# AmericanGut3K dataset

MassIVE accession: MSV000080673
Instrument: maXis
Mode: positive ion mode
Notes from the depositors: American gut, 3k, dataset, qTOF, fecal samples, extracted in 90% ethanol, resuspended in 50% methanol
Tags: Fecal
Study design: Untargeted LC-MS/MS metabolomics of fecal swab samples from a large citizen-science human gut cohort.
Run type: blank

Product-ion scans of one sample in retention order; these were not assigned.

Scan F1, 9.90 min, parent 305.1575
above 60% of base peak | 305.156
5-25% | 190.097, 202.889, 212.873, 244.228, 247.242, 303.141, 303.295

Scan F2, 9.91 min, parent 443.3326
above 60% of base peak | 443.330
25-60% | 107.966
5-25% | 135.968, 158.960, 161.092, 185.117, 225.138, 233.160, 275.112, 277.091, 277.157, 310.933, 317.158, 324.993, 359.125, 365.129, 397.261, 399.228, 427.227, 440.967, 441.272, 441.308

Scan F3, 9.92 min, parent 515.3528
above 60% of base peak | 515.356
5-25% | 426.794, 427.265, 469.330
below 5% | 99.117, 139.109, 175.957, 181.011, 181.947, 191.905, 209.099, 226.116, 242.290, 255.240, 256.263, 258.963, 294.156, 408.087, 411.282, 413.286, 435.343, 476.825, 477.808, 489.804, 511.086, 512.366, 512.505, 513.334, 513.506

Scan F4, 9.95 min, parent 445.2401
above 60% of base peak | 445.241
5-25% | 80.948, 123.116, 243.943, 342.194, 399.245, 400.238, 443.299, 443.331
below 5% | 107.968, 108.962, 182.892, 190.153, 226.951, 244.086, 279.116, 359.023, 397.124, 408.037

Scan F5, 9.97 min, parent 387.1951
above 60% of base peak | 387.197
5-25% | 197.071, 205.191, 341.194, 371.227, 385.215, 385.262, 385.291
below 5% | 97.057, 237.142, 249.184, 283.173, 304.980, 339.339

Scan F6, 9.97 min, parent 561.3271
above 60% of base peak | 559.383, 561.323
25-60% | 559.528
5-25% | 282.281, 310.312, 515.318
below 5% | 210.081, 299.313, 559.080

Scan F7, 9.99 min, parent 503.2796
above 60% of base peak | 503.283
5-25% | 119.087, 133.090, 156.102, 167.926, 168.079, 333.308, 353.231, 405.819, 412.149, 457.278, 462.143, 500.369, 501.343
below 5% | 98.913, 147.084, 159.082, 311.290, 337.230, 357.189, 383.159, 415.227, 418.991, 435.998, 458.266, 483.321, 500.174, 500.320, 500.492, 500.862

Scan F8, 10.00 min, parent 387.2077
above 60% of base peak | 385.254
25-60% | 341.189
5-25% | 123.118, 178.117, 219.057, 321.868, 328.957, 331.316, 340.346, 342.202, 385.188

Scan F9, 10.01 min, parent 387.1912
above 60% of base peak | 385.257
25-60% | 341.194
5-25% | 87.047, 187.066, 216.929, 342.201, 350.976, 385.387

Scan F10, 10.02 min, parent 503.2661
above 60% of base peak | 501.376
25-60% | 80.947, 107.963, 118.125, 167.923, 168.073, 208.227, 218.954, 236.090, 254.109, 336.839, 437.204, 445.259, 455.989, 457.282, 465.005, 475.288, 476.248, 501.220, 501.335

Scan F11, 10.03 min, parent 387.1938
above 60% of base peak | 341.197, 385.255
5-25% | 139.077, 140.943, 148.084, 158.961, 165.011, 198.187, 203.031, 216.927, 249.151, 283.148, 342.197

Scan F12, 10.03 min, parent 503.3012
above 60% of base peak | 457.275
25-60% | 255.005, 379.173, 399.240, 458.280, 501.326, 501.372
5-25% | 107.954, 184.895, 222.023, 267.084, 303.012, 304.816, 335.219, 335.883, 342.197, 343.868, 357.161, 427.338, 437.183, 459.288, 479.296, 500.394, 501.121, 501.189

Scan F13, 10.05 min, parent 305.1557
above 60% of base peak | 305.156
5-25% | 95.084, 140.977, 207.133, 266.248, 280.260, 303.087

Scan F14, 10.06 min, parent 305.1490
above 60% of base peak | 229.094, 303.140, 303.309
25-60% | 257.151, 303.105

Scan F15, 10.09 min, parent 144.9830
above 60% of base peak | 121.966
5-25% | 131.964, 144.984

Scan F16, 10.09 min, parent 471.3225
above 60% of base peak | 162.911, 178.009, 230.256, 242.276, 250.953, 301.103, 404.931, 427.276, 428.988, 437.333, 469.405
25-60% | 107.967, 145.103, 179.102, 190.911, 232.170, 252.873, 300.274, 301.134, 305.984, 323.252, 386.336, 399.773, 400.080, 428.348, 433.012, 456.412, 468.308, 469.305

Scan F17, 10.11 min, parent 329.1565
above 60% of base peak | 329.156
5-25% | 154.122, 230.886, 234.894, 243.216, 283.146
below 5% | 158.963, 327.212, 327.383

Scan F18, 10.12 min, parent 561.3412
above 60% of base peak | 559.382, 559.522
5-25% | 90.974, 137.098, 175.149, 222.979, 226.960, 233.178, 282.274, 320.330, 384.778, 393.103, 503.966, 515.313, 516.323, 558.385, 558.512, 558.691, 559.303
below 5% | 87.040, 180.113, 354.802, 513.331, 537.354, 551.510

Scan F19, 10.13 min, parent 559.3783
above 60% of base peak | 559.380
5-25% | 116.990, 140.055, 175.151, 177.100, 226.958, 229.209, 338.229, 458.435, 472.082, 473.274, 496.181, 515.316, 556.398, 556.476, 557.524
below 5% | 81.029, 145.089, 162.030, 180.873, 267.270, 291.941, 299.151, 301.301, 346.730, 356.220, 388.119, 399.237, 446.945, 511.319, 511.362, 515.350, 536.988, 537.947, 556.325, 557.362

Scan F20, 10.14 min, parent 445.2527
above 60% of base peak | 443.334
25-60% | 399.244, 443.308
5-25% | 206.900, 218.921, 338.908, 341.197, 342.187, 342.814, 373.347, 374.229, 429.045, 439.012, 443.397

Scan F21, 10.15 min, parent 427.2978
above 60% of base peak | 90.976, 258.895
25-60% | 121.024, 165.010, 165.075, 177.087, 222.977, 239.151, 268.913, 386.986, 425.021, 425.278
5-25% | 425.235

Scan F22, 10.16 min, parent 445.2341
above 60% of base peak | 443.305
25-60% | 399.244
5-25% | 135.003, 202.173, 240.086, 263.019, 283.153, 361.210, 400.229, 404.992, 429.408, 443.050, 443.262

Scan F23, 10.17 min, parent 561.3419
above 60% of base peak | 559.381
25-60% | 559.526
5-25% | 158.961, 182.942, 282.285, 285.984, 310.312, 344.765, 399.228, 457.297, 507.992, 515.317, 524.830, 558.550, 559.307
below 5% | 226.955, 283.284, 327.334, 371.244, 397.118, 435.110, 443.267, 503.345, 504.302, 518.920, 558.376, 558.435

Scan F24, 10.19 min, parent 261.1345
above 60% of base peak | 137.081, 193.012, 203.059

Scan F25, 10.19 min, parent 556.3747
above 60% of base peak | 554.428
25-60% | 80.949, 133.083, 222.973, 235.161, 303.040, 311.312, 373.139, 553.274, 553.352, 553.864, 554.295
5-25% | 87.044, 119.096, 124.088, 133.990, 188.893, 266.986, 283.258, 297.079, 336.990, 386.158, 397.090, 400.223, 419.232, 437.191, 541.389, 552.537, 553.226, 554.349, 554.843

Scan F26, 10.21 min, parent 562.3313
above 60% of base peak | 559.380, 560.386
25-60% | 559.519
5-25% | 115.073, 190.973, 279.012, 281.303, 282.277, 311.319, 453.012, 469.313, 515.275, 515.326, 516.347, 518.806, 545.285, 559.883, 560.516
below 5% | 131.083, 253.138, 330.844, 376.082, 413.194, 415.235, 496.304, 513.360, 553.143

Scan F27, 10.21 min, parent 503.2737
above 60% of base peak | 503.280
5-25% | 88.112, 180.120, 457.275, 474.021, 500.283, 501.267, 501.321
below 5% | 186.878, 200.947, 337.241, 411.267, 437.210, 445.217, 447.276, 455.051, 463.000, 483.802

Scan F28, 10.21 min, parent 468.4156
above 60% of base peak | 466.527
5-25% | 81.065, 87.043, 101.074, 107.967, 133.085, 176.069, 185.188, 214.143, 239.104, 273.091, 301.120, 302.955, 387.342, 407.327, 465.283, 466.384

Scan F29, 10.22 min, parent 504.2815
above 60% of base peak | 457.279
25-60% | 148.100, 149.094, 168.083, 203.184, 369.237, 399.243, 409.813, 457.234, 459.286, 464.944, 501.337, 501.387
5-25% | 266.841, 294.979, 351.164, 357.175, 380.164, 381.124, 395.206, 448.302, 476.293, 502.355

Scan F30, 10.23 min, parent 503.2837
above 60% of base peak | 503.282
5-25% | 333.200, 457.276, 501.335
below 5% | 112.111, 165.924, 177.149, 263.082, 279.120, 299.003, 305.247, 339.098, 339.141, 343.225, 387.264, 402.970, 413.179, 417.214, 437.189, 439.082, 447.299, 456.275, 459.187, 461.032, 500.339, 500.483
